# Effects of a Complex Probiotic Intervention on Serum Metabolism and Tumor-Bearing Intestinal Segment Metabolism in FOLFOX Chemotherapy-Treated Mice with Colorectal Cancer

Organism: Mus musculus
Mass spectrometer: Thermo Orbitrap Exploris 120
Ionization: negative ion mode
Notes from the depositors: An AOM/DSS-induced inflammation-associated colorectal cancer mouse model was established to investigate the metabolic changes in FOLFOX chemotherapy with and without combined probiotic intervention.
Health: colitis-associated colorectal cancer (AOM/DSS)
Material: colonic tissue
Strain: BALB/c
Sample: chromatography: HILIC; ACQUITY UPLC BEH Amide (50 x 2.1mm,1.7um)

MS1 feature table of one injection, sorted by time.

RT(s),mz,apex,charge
241,116.982,1.4e5,-
241,300.995,1.4e5,-
242,110.985,1.3e6,-
242,270.938,1.1e6,-
242,283.980,8.4e5,-
242,352.044,5.8e5,-
242,313.003,5.5e5,1
242,330.969,5.2e5,-
242,315.011,3.7e5,-
242,312.854,3.6e5,-
242,177.003,3.2e5,-
242,309.855,2.4e5,-
242,310.854,2.0e5,-
242,306.856,1.9e5,-
242,348.915,1.9e5,-
242,353.028,1.9e5,-
242,208.937,1.8e5,-
242,288.887,1.5e5,-
242,251.958,1.5e5,-
242,311.855,1.4e5,-
242,224.980,1.5e6,-
242,337.033,1.0e6,1
242,189.051,3.9e5,-
242,317.027,3.5e5,-
242,305.044,3.5e5,-
242,366.926,3.3e5,1
242,210.910,2.9e5,-
242,272.882,2.4e5,-
242,274.103,2.3e5,-
242,347.037,2.0e5,-
242,168.006,1.8e5,-
242,290.945,1.7e5,-
242,300.012,1.5e5,-
242,230.934,1.4e5,-
242,312.006,1.4e5,-
243,192.987,2.3e5,-
243,188.962,1.9e5,-
243,266.939,1.8e5,-
243,195.905,1.7e5,-
243,424.047,1.7e5,-
243,287.146,1.4e5,-
244,153.990,7.9e5,-
245,78.959,1.7e6,-
245,431.024,1.2e6,-
245,85.029,6.7e5,-
245,497.065,6.1e5,-
245,111.008,5.8e5,-
245,453.007,5.7e5,-
245,418.035,5.0e5,-
245,467.032,4.4e5,-
245,432.983,4.0e5,-
245,445.035,3.5e5,-
245,513.038,3.2e5,-
245,242.936,2.3e5,-
245,290.965,1.8e5,-
245,437.031,1.8e5,-
245,200.980,1.5e5,-
245,468.980,1.5e5,-
245,258.985,8.9e5,-
245,503.055,8.3e5,-
245,346.054,7.6e5,1
245,505.071,4.7e5,-
245,274.056,3.4e5,-
245,268.915,3.4e5,-
245,303.011,2.9e5,-
245,338.987,2.7e5,-
245,240.975,2.4e5,-
245,290.098,2.3e5,-
245,241.011,1.5e5,-
245,656.109,1.4e5,-
246,287.016,5.8e5,-
246,261.001,5.3e5,-
246,341.003,2.5e5,-
246,246.967,1.7e5,-
246,231.014,1.4e5,-
247,317.098,1.2e6,-
247,301.032,1.2e6,1
247,322.043,1.2e6,1
247,253.009,2.9e5,-
247,334.124,2.0e5,-
247,250.993,1.5e5,-
247,274.989,1.4e5,-
247,255.983,1.4e5,-
247,319.042,1.8e6,1
247,282.557,1.5e5,-
248,566.121,1.0e6,1
248,217.002,8.2e5,-
248,216.135,3.3e5,-
248,588.104,2.0e5,-
248,303.082,1.8e5,-
249,311.014,3.2e5,-
249,604.207,2.4e5,-
249,210.991,1.7e5,-
249,271.056,1.7e6,-
249,138.980,1.4e6,-
249,284.017,8.3e5,-
249,298.069,4.4e5,-
249,228.975,3.4e5,-
249,285.001,2.4e5,-
249,260.040,2.3e5,-
249,313.990,2.3e5,-
249,263.988,1.9e5,-
249,323.028,1.8e5,-
249,329.029,1.7e5,-
249,319.006,1.5e5,-
249,302.027,1.4e5,-
249,291.082,1.3e5,-
249,401.129,1.3e5,-
250,285.996,8.4e5,-
250,246.061,3.9e5,-
250,404.103,2.9e5,-
250,431.103,2.6e5,-
250,232.129,2.1e5,-
250,236.023,2.0e5,-
250,341.108,1.7e5,-
250,362.049,1.5e5,-
251,359.063,8.2e5,1
251,218.030,6.0e5,-
251,375.037,2.6e5,-
251,259.140,2.1e5,-
251,272.088,2.0e5,-
251,174.040,1.7e5,-
251,435.047,1.5e5,-
251,457.042,1.5e5,1
251,226.011,1.4e5,-
251,441.067,1.4e5,-
251,157.014,3.9e5,-
251,445.052,2.7e5,-
251,382.051,1.9e5,-
251,243.038,1.5e5,-
251,228.027,1.4e5,-
252,244.022,4.0e5,-
252,376.042,4.0e5,-
253,347.038,2.9e5,-
253,274.032,2.2e5,-
253,398.026,1.6e5,-
253,300.048,1.8e6,1
253,254.014,7.0e5,-
253,273.156,2.6e5,-
253,563.181,2.2e5,1
253,243.027,1.8e5,-
254,146.965,6.3e5,-
254,235.953,5.7e5,-
254,204.014,4.3e5,-
254,199.001,3.4e5,-
254,143.991,2.5e5,-
254,503.160,2.5e5,1
254,566.156,2.2e5,1
254,593.155,1.8e5,1
254,313.930,1.5e5,-
255,173.965,4.0e5,-
255,302.146,2.9e5,-
255,243.061,1.4e5,-
256,261.072,1.7e6,1
256,132.995,4.1e5,-
256,101.980,2.4e5,-
256,211.996,2.1e5,-
256,315.022,1.5e5,-
256,255.985,1.4e5,-
256,210.972,1.7e6,-
256,275.088,1.4e6,1
256,117.019,4.2e5,-
256,205.035,2.7e5,-
256,482.101,2.1e5,-
256,110.970,1.6e5,-
256,297.069,1.4e5,-
256,161.009,1.4e5,-
257,330.995,5.1e5,1
257,209.975,4.6e5,-
257,196.975,3.5e5,-
257,247.056,2.9e5,-
257,166.975,2.3e5,-
257,235.008,2.3e5,-
257,195.905,1.7e5,-
257,229.046,1.5e5,-
258,426.020,6.2e5,1
258,338.065,4.6e5,-
258,274.140,3.9e5,1
258,273.001,1.4e5,-
258,214.941,5.6e5,-
258,348.915,2.2e5,-
258,288.995,1.7e5,-
258,324.972,1.4e5,-
259,317.027,1.7e6,-
259,232.952,1.3e6,-
259,244.970,9.0e5,1
259,310.929,7.1e5,-
259,310.956,7.1e5,-
259,254.899,5.0e5,-
259,262.953,4.4e5,-
259,581.085,2.9e5,-
259,176.956,2.4e5,-
259,274.933,2.0e5,-
259,347.001,1.9e5,-
259,258.959,1.6e5,-
259,436.986,1.6e5,-
260,281.014,3.8e5,1
260,311.975,1.7e5,-
260,281.978,1.7e5,-
260,289.032,1.2e6,1
